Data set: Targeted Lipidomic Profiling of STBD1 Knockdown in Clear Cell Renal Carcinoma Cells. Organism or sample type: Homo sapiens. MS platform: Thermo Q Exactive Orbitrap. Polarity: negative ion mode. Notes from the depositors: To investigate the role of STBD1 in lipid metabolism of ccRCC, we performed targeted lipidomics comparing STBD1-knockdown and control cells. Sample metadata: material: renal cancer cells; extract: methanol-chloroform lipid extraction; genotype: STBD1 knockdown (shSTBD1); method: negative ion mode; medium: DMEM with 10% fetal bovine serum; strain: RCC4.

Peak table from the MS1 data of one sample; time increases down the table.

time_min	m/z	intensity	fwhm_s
9.01	1096.6995	1.5e5	6
9.01	955.5534	1.3e5	8
9.01	922.5798	1.2e5	13
9.01	221.0244	5.7e4	5
9.01	840.5751	5.4e4	8
9.01	249.1491	2.7e4	7
9.01	306.9381	2.7e4	10
9.03	588.4770	1.1e5	7
9.03	952.5511	9.0e4	15
9.03	1259.7993	6.8e4	10
9.03	552.5003	6.6e4	7
9.03	990.5671	6.5e4	11
9.03	806.5472	5.0e4	8
9.03	1020.5367	4.8e4	8
9.03	802.5005	4.0e4	7
9.03	315.2541	3.4e4	26
9.06	968.4855	8.5e4	7
9.06	582.5112	5.9e4	16
9.06	1036.4712	4.1e4	7
9.06	894.4805	4.0e4	7
9.06	761.5551	3.9e4	7
9.06	890.4695	3.5e4	7
9.06	756.5541	3.1e4	10
9.06	1137.5430	2.8e4	8
9.06	946.4852	2.0e4	7
9.09	875.5677	1.6e5	7
9.09	646.4819	1.0e5	8
9.09	822.4834	6.3e4	7
9.09	707.5234	5.8e4	8
9.09	229.8740	5.1e4	24
9.09	242.9434	3.5e4	23
9.09	874.5355	3.2e4	10
9.09	210.9491	3.2e4	11
9.09	849.5000	2.7e4	8
9.09	275.8794	2.6e4	20
9.09	499.3637	2.3e4	15
9.09	285.9085	2.1e4	8
9.09	247.9825	2.1e4	6
9.12	830.5509	1.1e5	18
9.12	826.5651	9.8e4	6
9.12	248.9600	8.8e4	28
9.12	316.9479	8.2e4	15
9.12	898.5395	6.4e4	10
9.12	948.5538	5.4e4	10
9.12	219.8451	4.1e4	21
9.12	882.5786	4.0e4	10
9.12	310.9313	2.7e4	23
9.12	452.9229	2.3e4	10
9.12	228.1603	2.1e4	24
9.12	471.3329	1.4e4	7
9.15	845.5280	1.6e5	6
9.15	786.5658	1.5e5	11
9.15	708.5465	1.5e5	7
9.15	880.5692	1.0e5	10
9.15	913.5144	8.6e4	6
9.15	491.3598	6.0e4	12
9.15	378.9187	3.7e4	11
9.15	229.9203	2.6e4	23
9.15	207.0660	1.8e4	15
9.17	906.5833	8.4e4	11
9.17	763.5983	5.4e4	10
9.17	702.5439	4.4e4	18
9.17	770.4959	4.0e4	10
9.17	247.1186	3.8e4	31
9.20	994.4617	8.5e4	10
9.20	1067.5271	7.7e4	10
9.20	474.2862	5.3e4	24
9.20	988.4440	4.1e4	12
9.20	989.5098	3.6e4	10
9.20	202.9391	2.1e4	15
9.20	231.8710	1.9e4	20
9.23	780.4722	1.6e5	10
9.23	852.4714	1.1e5	10
9.23	1446.0321	1.0e5	6
9.23	864.6099	9.8e4	11
9.23	221.1543	9.6e4	84
9.23	1468.0142	8.0e4	6
9.23	265.1479	6.4e4	16
9.23	921.5244	6.3e4	10
9.23	726.5255	5.0e4	13
9.23	920.4584	4.9e4	8
9.23	1475.1226	2.8e4	8
9.23	243.1963	2.7e4	24
9.23	295.2280	2.5e4	23
9.23	257.2121	2.5e4	15
9.23	339.2005	2.3e4	15
9.23	241.1079	2.1e4	23
9.23	379.2685	1.5e4	16
9.25	807.4906	1.4e5	11
9.25	1472.0485	1.2e5	7
9.25	834.5287	1.0e5	11
9.25	848.4578	1.0e5	11
9.25	904.6091	9.3e4	10
9.25	946.5784	8.0e4	10
9.25	740.4859	7.5e4	11
9.25	1495.0319	6.9e4	5
9.25	916.4475	5.1e4	10
9.25	1062.4490	4.2e4	8
9.25	221.8421	2.9e4	21
9.25	309.1713	2.1e4	20
9.28	806.4870	1.3e5	8
9.28	761.5309	9.6e4	8
9.28	874.4737	8.2e4	10
9.28	878.4866	6.2e4	8
9.28	248.9618	3.9e4	11
9.28	283.2643	3.0e4	23
9.28	373.2232	2.8e4	20
9.28	312.2054	2.7e4	18
9.28	421.2271	2.7e4	20
9.28	648.4970	2.7e4	8
9.28	1088.4636	2.5e4	8
9.28	930.4979	2.2e4	11
9.28	809.4819	1.9e4	11
9.28	207.1022	1.7e4	18
9.31	796.5112	1.1e5	10
9.31	946.4734	6.1e4	6
9.31	1450.8789	5.8e4	8
9.31	1020.4782	5.5e4	8
9.31	339.2329	4.2e4	29
9.31	765.5702	3.9e4	6
9.31	233.1543	2.5e4	18
9.31	227.0923	2.3e4	16
9.31	215.8681	1.7e4	18
9.33	842.5323	1.2e5	8
9.33	948.5944	1.1e5	7
9.33	856.5656	8.9e4	10
9.33	204.9399	3.6e4	18
9.33	378.9185	3.2e4	7
9.36	982.5229	1.3e5	6
9.36	836.5187	1.0e5	6
9.36	957.5682	9.6e4	7
9.36	256.9550	7.6e4	32
9.36	762.5325	6.6e4	15
9.36	904.5082	6.5e4	6
9.36	361.1634	6.1e4	15
9.36	1482.0890	6.0e4	8
9.36	230.9555	2.0e4	24
9.39	674.5125	1.4e5	10
9.39	718.5386	1.3e5	13
9.39	930.5218	7.5e4	15
9.39	1076.5258	6.1e4	24
9.39	770.5298	5.8e4	6
9.39	257.1758	4.9e4	63
9.39	201.0764	4.3e4	39
9.39	299.2593	3.9e4	29
9.39	344.1355	3.1e4	28
9.42	862.5351	1.6e5	18
9.42	1008.5365	1.2e5	10
9.42	239.9028	1.0e5	16
9.42	1607.1287	6.5e4	7
9.42	311.2229	4.0e4	23
9.42	225.8969	3.6e4	41
9.44	934.5342	1.1e5	15
9.44	1484.1041	8.6e4	7
9.44	918.5550	8.2e4	15
9.44	1700.1266	7.9e4	6
9.44	1510.1173	7.5e4	16
9.44	1002.5214	6.7e4	16
9.44	766.5019	6.4e4	20
9.44	864.5341	6.1e4	19
9.44	1508.1027	3.9e4	8
9.47	201.2728	8.7e4	6
9.47	215.1648	3.0e4	32
9.50	1552.1254	1.1e5	7
9.50	1549.1267	9.9e4	6
9.50	220.1465	3.1e4	78
9.52	779.7627	8.9e4	8
9.52	814.5601	8.0e4	28
9.52	341.2334	5.6e4	110
9.52	204.3603	5.3e4	11
9.55	1658.1581	1.6e5	11
9.55	816.5554	1.5e5	6
9.55	760.5947	1.0e5	6
9.55	608.5073	5.9e4	6
9.55	227.1285	5.1e4	36
9.55	687.4973	5.0e4	21
9.55	1003.5231	3.5e4	11
9.55	207.1385	2.8e4	59
9.58	696.4872	1.3e5	7
9.58	1684.1708	1.2e5	8
9.58	671.3992	7.4e4	6
9.58	624.5216	7.0e4	7
9.58	847.5830	6.8e4	15
9.58	914.5543	4.8e4	11
9.58	948.5945	4.3e4	10
9.58	213.1128	3.5e4	96
9.61	1535.1247	1.2e5	11
9.61	888.5490	1.2e5	16
9.61	960.5485	9.1e4	15
9.61	1508.1047	8.1e4	6
9.61	1727.1460	5.9e4	10
9.61	803.6187	5.9e4	15
9.63	884.5045	9.8e4	10
9.66	361.1635	9.2e4	6
9.66	956.5366	6.1e4	10
9.66	1102.5410	5.9e4	10
9.66	801.5630	5.9e4	11
9.66	758.4960	5.8e4	6
9.66	243.1962	3.4e4	24
9.66	244.6584	3.3e4	10
